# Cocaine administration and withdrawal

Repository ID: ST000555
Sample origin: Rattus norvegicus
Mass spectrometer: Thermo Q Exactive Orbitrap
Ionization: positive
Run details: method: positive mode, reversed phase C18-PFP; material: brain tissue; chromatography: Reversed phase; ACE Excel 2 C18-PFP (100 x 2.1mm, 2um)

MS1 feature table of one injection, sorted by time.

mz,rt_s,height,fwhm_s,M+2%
333.2,332,7.8e4,3,-
366.3,332,6.4e4,3,-
451.3,332,6.0e4,16,-
689.7,332,4.8e4,3,-
526.4,332,3.7e4,2,-
514.5,332,3.3e4,3,-
256.7,332,3.2e4,5,-
358.3,332,3.2e4,2,-
702.6,332,3.1e4,3,-
329.3,332,1.4e5,2,-
728.5,332,1.1e5,2,-
167.1,332,7.5e4,4,-
663.4,332,7.3e4,3,-
335.2,332,7.3e4,4,-
419.5,332,7.2e4,3,-
495.8,332,6.3e4,2,-
331.3,332,5.3e4,4,-
424.5,332,4.7e4,2,-
311.3,332,4.5e4,4,-
328.3,332,4.3e4,3,-
910.6,332,3.8e4,7,-
561.3,332,3.7e4,5,-
845.4,332,3.7e4,4,-
537.7,332,3.3e4,3,-
752.1,332,3.1e4,3,-
866.5,332,3.1e4,5,-
802.4,333,3.7e4,3,-
868.7,333,3.3e4,3,-
454.3,333,9.5e4,2,-
476.2,333,4.5e4,2,-
906.0,333,4.4e4,6,-
292.2,333,4.3e4,2,-
309.4,333,3.6e4,3,-
338.5,333,3.5e4,2,-
385.3,333,3.3e4,4,-
315.2,333,6.2e4,4,-
478.8,333,4.9e4,4,-
881.3,333,4.8e4,4,-
280.4,333,3.2e4,2,-
332.1,334,9.2e4,4,-
